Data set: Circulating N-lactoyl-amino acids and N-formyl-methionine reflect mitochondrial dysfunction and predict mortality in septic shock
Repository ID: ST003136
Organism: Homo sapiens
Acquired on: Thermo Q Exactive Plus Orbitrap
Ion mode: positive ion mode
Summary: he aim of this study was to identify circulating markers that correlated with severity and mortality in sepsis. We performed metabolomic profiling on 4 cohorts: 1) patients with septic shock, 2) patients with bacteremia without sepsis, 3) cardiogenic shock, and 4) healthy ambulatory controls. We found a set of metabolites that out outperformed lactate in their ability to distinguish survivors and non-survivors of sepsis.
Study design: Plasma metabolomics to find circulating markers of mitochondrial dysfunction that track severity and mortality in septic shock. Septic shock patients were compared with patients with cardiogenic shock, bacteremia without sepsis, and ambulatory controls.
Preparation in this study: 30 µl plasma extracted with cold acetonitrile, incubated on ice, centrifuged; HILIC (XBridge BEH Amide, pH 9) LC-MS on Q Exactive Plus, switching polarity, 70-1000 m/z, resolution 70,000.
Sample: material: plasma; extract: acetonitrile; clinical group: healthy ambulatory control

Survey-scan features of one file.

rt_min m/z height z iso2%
5.53 165.967 2.6e7 1 14
5.53 93.065 1.2e7 - -
5.53 364.930 8.7e6 1 28
5.53 266.954 7.4e6 1 20
5.53 90.055 7.1e6 1 4
5.53 170.975 5.8e6 - -
5.53 361.920 5.3e6 1 30
5.53 263.944 4.6e6 1 18
5.53 560.884 2.1e6 - -
5.53 462.907 1.9e6 1 33
5.53 295.980 1.9e6 - -
5.53 393.957 1.8e6 - -
5.53 658.861 1.6e6 1 45
5.53 298.990 1.5e6 - -
5.53 322.920 1.4e6 - -
5.53 557.874 1.3e6 1 42
5.53 459.897 1.2e6 - -
5.53 396.967 1.2e6 - -
5.53 140.936 1.1e6 - -
5.53 655.851 1.1e6 1 44
5.53 319.910 1.0e6 - -
5.53 404.865 9.7e5 - -
5.53 687.888 9.0e5 1 50
5.53 122.924 8.5e5 - -
5.53 589.910 7.5e5 - -
5.55 170.032 7.0e6 1 12
5.55 136.936 1.2e6 - -
5.55 180.871 1.0e6 - -
5.55 334.873 8.8e5 - -
5.57 132.077 8.6e6 1 -
5.57 207.988 7.5e6 1 14
5.57 173.051 5.0e6 1 7
5.57 135.096 3.7e6 1 -
5.57 211.007 3.3e6 - -
5.57 305.965 1.4e6 - -
5.57 136.946 1.4e6 - -
5.57 152.022 8.2e5 - -
5.61 94.930 2.8e7 - -
5.61 274.852 1.5e6 1 -
5.61 330.818 1.2e6 - -
5.61 374.808 7.6e5 - -
5.63 209.125 1.2e8 1 7
5.63 307.101 2.8e6 - -
5.63 114.032 1.6e6 - -
5.63 405.078 1.1e6 - -
5.63 208.118 1.1e6 - -
5.63 298.045 8.3e5 - -
5.65 200.068 5.3e7 1 7
5.65 370.230 2.3e6 - -
5.65 379.286 2.3e6 - -
5.65 203.087 1.9e6 - -
5.65 314.787 1.1e6 - -
5.65 232.842 9.0e5 - -
5.65 74.060 7.7e5 - -
5.67 195.977 3.5e6 1 15
5.67 332.274 2.7e6 1 -
5.67 341.330 2.5e6 1 -
5.67 102.055 2.2e6 1 -
5.69 171.169 3.0e8 1 1
5.69 162.112 1.8e8 1 1
5.69 120.066 1.1e7 1 1
5.69 165.131 5.4e6 1 -
5.69 170.163 2.8e6 - -
5.69 74.060 1.4e6 - -
5.69 172.166 1.1e6 - -
5.69 76.076 9.6e5 1 -
5.71 317.056 1.9e6 1 -
5.71 132.077 1.6e6 - -
5.73 153.158 4.1e7 1 -
5.73 160.901 5.7e6 - -
5.73 129.066 4.8e6 - -
5.73 218.943 1.3e6 - -
5.73 180.003 8.3e5 - -
5.73 162.899 7.7e5 - -
5.75 144.927 1.3e7 - -
5.75 193.151 8.4e6 1 -
5.75 184.094 5.0e6 1 -
5.75 300.946 1.2e6 - -
5.75 146.925 9.3e5 - -
5.75 266.923 7.9e5 - -
5.76 284.972 1.9e7 1 6
5.76 120.003 1.1e7 1 -
5.76 122.010 1.1e7 - -
5.76 202.969 7.2e6 1 7
5.76 120.966 6.2e6 - -
5.76 191.114 5.3e6 1 6
5.76 175.140 3.0e6 - -
5.76 242.962 2.9e6 - -
5.76 164.029 2.5e6 - -
5.76 275.154 1.7e6 - -
5.76 309.977 1.5e6 - -
5.76 241.998 1.4e6 - -
5.76 244.005 1.4e6 - -
5.76 202.006 1.2e6 - -
5.76 307.970 1.2e6 - -
5.76 204.013 1.1e6 - -
5.76 168.946 1.1e6 - -
5.76 390.936 1.1e6 - -
5.76 266.097 9.9e5 - -
5.76 389.973 8.7e5 - -
5.78 284.009 5.6e6 1 -
5.78 366.975 5.4e6 1 8
5.78 286.016 5.1e6 1 -
5.78 448.978 3.6e6 1 8
5.78 530.981 2.0e6 - -
5.78 450.021 1.5e6 - -
5.78 448.015 1.4e6 - -
5.78 186.985 1.4e6 - -
5.78 368.019 1.2e6 - -
5.78 366.012 1.2e6 - -
5.78 530.018 1.2e6 - -
5.78 532.025 9.6e5 - -
5.78 612.983 8.8e5 - -
5.78 391.980 7.7e5 - -
5.80 104.992 3.4e8 1 -
5.80 269.011 1.2e6 - -
5.84 597.010 3.1e7 1 4
5.84 843.019 6.4e6 1 6
5.84 608.991 4.0e6 1 -
5.84 254.983 3.1e6 1 -
5.84 731.995 2.1e6 1 -
5.84 825.979 1.4e6 1 -
5.84 485.986 1.3e6 - -
5.84 837.959 1.3e6 - -
5.84 527.490 1.3e6 2 -
5.84 662.474 9.7e5 - -
5.86 268.998 4.2e8 1 1
5.86 186.995 2.1e8 1 1
5.86 351.001 1.1e8 1 2
5.86 433.004 9.0e7 1 2
5.86 515.007 5.5e7 1 3
5.86 679.013 1.8e7 1 5
5.86 146.019 1.3e7 - -
5.86 761.016 1.0e7 1 5
5.86 702.974 1.0e7 - -
5.86 784.977 7.2e6 1 -
5.86 567.989 5.8e6 1 -
5.86 526.988 5.5e6 1 -
5.86 866.980 4.5e6 1 -
5.86 144.985 3.8e6 - -
5.86 925.022 3.2e6 1 6
5.86 649.992 3.2e6 2 -
5.86 661.973 2.5e6 - -
5.86 948.984 2.5e6 1 -
5.86 690.994 2.4e6 - -
5.86 743.976 2.0e6 1 -
5.86 568.491 1.8e6 - -
5.86 609.492 1.2e6 2 -
5.86 772.997 1.1e6 2 -
5.86 813.998 1.0e6 - -
5.86 855.000 9.3e5 - -
5.86 691.495 8.8e5 - -
5.86 703.475 8.7e5 - -
5.86 878.961 8.5e5 - -
5.86 90.977 8.0e5 - -
5.86 336.986 8.0e5 - -
5.86 418.988 7.7e5 - -
5.86 172.980 7.6e5 - -
5.90 683.058 1.5e6 1 -
5.90 765.061 8.9e5 - -
5.92 191.040 3.0e7 1 -
5.92 169.058 1.6e7 1 -
5.92 147.076 9.5e6 1 -
5.92 355.046 8.3e6 1 -
5.92 130.050 7.4e6 1 -
5.92 273.043 7.2e6 1 -
5.92 437.049 4.1e6 1 -
5.92 519.052 3.7e6 1 -
5.92 601.055 3.0e6 1 -
5.92 295.025 2.6e6 - -
5.92 151.048 2.1e6 - -
5.92 379.007 1.9e6 - -
5.92 213.022 1.6e6 - -
5.92 152.032 1.5e6 - -
5.92 84.044 1.4e6 - -
5.92 461.010 1.3e6 - -
5.92 625.016 1.2e6 - -
5.92 707.019 1.1e6 - -
5.92 847.064 8.4e5 - -
5.92 543.013 8.4e5 - -
5.92 441.094 8.0e5 - -
5.92 581.992 7.8e5 - -
5.94 104.992 3.2e8 - -
5.96 144.985 3.8e6 - -
5.96 200.040 2.4e6 - -
5.96 156.077 2.2e6 - -
5.96 178.059 2.1e6 - -
5.96 282.043 8.2e5 - -
5.98 104.107 2.2e6 - -
5.98 317.030 2.1e6 - -
5.98 314.020 1.3e6 - -
5.98 235.027 1.2e6 - -
5.98 232.017 7.9e5 - -
5.98 399.033 7.7e5 - -
5.99 153.024 5.7e6 - -
5.99 150.014 3.5e6 - -
5.99 104.995 2.9e6 - -
5.99 109.060 1.0e6 - -
5.99 128.948 8.4e5 - -
6.01 104.107 7.0e6 1 -
6.01 280.092 3.7e6 - -
6.01 177.025 2.2e6 - -
6.01 362.095 1.6e6 - -
6.01 341.031 8.3e5 - -
6.01 296.065 7.5e5 - -
6.03 146.117 2.2e6 - -
6.03 168.099 7.8e5 - -
6.05 261.046 1.1e6 - -
6.05 128.957 1.1e6 - -
6.05 217.082 9.9e5 - -
6.05 239.064 8.0e5 - -
6.07 129.957 1.5e6 - -
6.07 574.910 8.1e5 - -
6.07 533.908 7.5e5 - -
6.09 192.024 1.4e6 - -
6.09 214.006 1.2e6 - -
6.09 148.060 9.3e5 - -
6.09 586.891 9.2e5 - -
6.11 198.085 3.3e6 1 -
6.11 220.067 2.7e6 - -
6.11 176.103 1.3e6 - -
6.11 384.072 1.1e6 - -
6.11 302.070 9.9e5 - -
6.11 170.092 9.0e5 - -
6.11 159.076 8.1e5 - -
6.13 160.133 3.1e6 1 -
6.15 104.989 2.2e6 - -
6.17 250.949 1.3e7 - -
6.17 376.941 1.8e6 1 -
6.17 603.931 1.5e6 - -
6.17 779.917 1.0e6 1 -
6.17 668.893 9.4e5 - -
6.17 697.915 8.4e5 - -
6.19 226.988 5.4e7 1 -
6.19 144.985 4.8e6 - -
6.19 496.958 3.2e6 - -
6.19 714.955 2.3e6 1 -
6.19 458.945 1.6e6 1 -
6.19 685.934 1.5e6 - -
6.19 540.947 1.5e6 1 -
6.19 767.937 1.4e6 - -
6.19 527.490 1.4e6 - -
6.19 849.940 1.0e6 - -
6.19 750.896 1.0e6 - -
6.19 492.907 1.0e6 - -
6.21 843.019 4.5e6 1 -
6.21 497.967 3.7e6 - -
6.21 673.953 2.2e6 1 -
6.21 703.978 1.9e6 - -
6.21 390.994 1.8e6 1 -
6.21 690.994 1.6e6 2 -
6.21 186.988 1.5e6 - -
6.21 498.468 1.0e6 - -
6.21 580.472 1.0e6 2 -
6.21 128.949 9.6e5 - -
6.21 609.492 8.0e5 - -
6.21 704.953 7.8e5 - -
6.21 786.954 7.6e5 - -
6.22 292.959 5.5e7 1 2
6.22 374.962 2.9e7 1 -
6.22 538.968 2.3e7 1 3
6.22 456.965 2.1e7 1 2
6.22 620.971 1.7e7 1 -
6.22 679.013 1.5e7 1 -
6.22 761.016 8.7e6 1 5
6.22 567.989 5.6e6 - -
6.22 526.988 5.1e6 - -
6.22 644.932 5.1e6 1 3
6.22 562.929 4.9e6 1 -
6.22 579.970 4.7e6 1 -
6.22 480.926 4.6e6 1 -
6.22 866.980 4.2e6 1 -
6.22 726.935 3.7e6 - -
6.22 608.991 3.3e6 - -
6.22 808.938 3.2e6 1 -
6.22 550.949 3.1e6 1 -
6.22 649.992 3.0e6 1 -
6.22 414.955 2.9e6 - -
6.22 661.972 2.8e6 1 -
6.22 509.947 2.8e6 - -
6.22 591.950 2.7e6 1 -
6.22 925.022 2.7e6 1 -
6.22 632.952 2.2e6 - -
6.22 516.986 2.2e6 1 -
6.22 948.983 2.1e6 - -
6.22 743.975 1.9e6 1 -
6.22 578.961 1.9e6 - -
6.22 350.993 1.9e6 - -
6.22 468.946 1.9e6 - -
6.22 890.942 1.8e6 - -
6.22 472.997 1.8e6 1 -
6.22 568.491 1.8e6 - -
6.22 731.995 1.6e6 - -
6.22 622.950 1.5e6 1 -
6.22 755.956 1.5e6 1 -
6.22 539.470 1.5e6 - -
6.22 772.996 1.4e6 - -
6.22 187.004 1.4e6 - -
6.22 796.958 1.3e6 - -
6.22 878.961 1.2e6 - -
6.22 551.451 9.4e5 2 -
6.22 825.979 9.2e5 2 -
6.22 621.473 9.1e5 - -
6.22 650.494 8.8e5 2 -
6.22 228.022 8.7e5 - -
6.22 660.964 8.7e5 - -
6.22 972.944 7.8e5 1 -
6.22 485.986 7.6e5 - -
6.24 104.992 3.1e8 - -
6.24 128.953 1.4e8 - -
6.24 332.952 6.0e6 - -
6.24 398.923 3.9e6 1 -
6.24 521.928 1.3e6 - -
6.24 832.900 9.3e5 - -
6.24 130.958 9.0e5 - -
6.24 738.916 7.7e5 - -
6.26 316.921 4.4e6 - -
6.26 210.956 3.1e6 - -
6.26 504.888 9.6e5 - -
6.26 438.916 9.4e5 - -
6.26 520.919 8.9e5 - -
6.26 422.885 8.2e5 - -
6.28 234.918 4.5e6 1 -
6.28 168.946 2.9e6 - -
6.28 274.910 1.9e6 - -
6.30 178.059 3.0e6 1 -
6.30 203.052 2.0e6 1 -
6.30 421.005 1.4e6 - -
6.30 463.016 8.1e5 - -
6.32 337.049 3.1e7 1 12
6.32 359.031 1.3e7 1 13
6.32 170.092 5.0e6 - -
6.32 381.013 4.9e6 1 12
6.32 169.058 2.3e6 - -
6.32 198.085 1.4e6 - -
6.32 365.105 1.2e6 1 -
6.34 315.068 6.4e7 1 13
6.34 315.079 1.2e7 1 2
6.34 293.098 2.3e6 1 -
6.34 629.127 1.4e6 1 34
6.34 651.109 1.4e6 1 34
6.34 673.090 9.5e5 1 31
6.36 377.145 5.6e6 - -
6.40 393.119 1.8e6 - -
6.42 156.077 1.4e7 1 -
6.42 110.071 2.6e6 1 -
6.42 171.169 1.1e6 1 -
6.51 372.190 9.7e5 - -
6.53 164.920 1.8e6 - -
6.53 298.052 7.6e5 1 9
6.55 293.098 2.0e7 1 -
6.55 235.092 1.5e7 1 -
6.55 147.076 4.3e6 1 -
6.55 130.050 3.4e6 1 -
6.55 276.119 2.7e6 1 -
6.55 142.939 2.3e6 - -
6.55 262.888 1.4e6 - -
6.55 249.108 1.4e6 1 -
6.55 118.086 1.3e6 - -
6.55 116.071 9.5e5 1 -
6.55 84.044 8.7e5 1 -
6.57 229.118 2.0e6 1 -
6.65 187.071 5.4e6 1 -
6.65 131.081 3.4e6 - -
6.65 129.066 2.2e6 - -
6.65 159.076 1.3e6 1 -
6.65 337.061 1.2e6 - -
6.67 315.080 1.7e8 1 -
6.67 235.092 2.2e7 1 1
6.67 189.087 1.6e7 1 1
6.67 293.154 9.0e5 - -
6.69 247.092 4.8e6 1 -
6.69 346.009 1.6e6 - -
6.69 351.151 1.4e6 1 -
6.69 915.225 1.1e6 1 -
6.69 86.060 8.9e5 - -
6.69 88.039 7.7e5 - -
6.69 645.118 7.5e5 1 -
6.71 293.098 1.1e9 1 2
6.71 623.135 2.0e7 1 5
6.71 160.060 1.9e7 1 1
6.71 372.071 1.3e7 1 2
6.71 132.065 8.4e6 1 -
6.71 102.055 2.4e6 1 -
6.71 953.172 1.5e6 1 -
6.71 186.539 1.5e6 2 -
6.71 114.055 1.3e6 - -
6.71 371.075 8.9e5 - -
6.71 349.054 8.6e5 - -
6.71 73.273 8.6e5 - -
6.73 331.045 2.0e8 1 2
6.73 661.081 1.7e7 1 6
6.73 496.063 5.3e6 2 -
6.73 335.037 4.1e6 - -
6.73 353.026 4.1e6 1 -
6.73 391.065 2.9e6 1 -
6.73 991.119 8.1e5 1 -
6.73 287.055 7.7e5 - -
6.79 317.084 3.0e6 1 -
6.79 315.061 1.2e6 - -
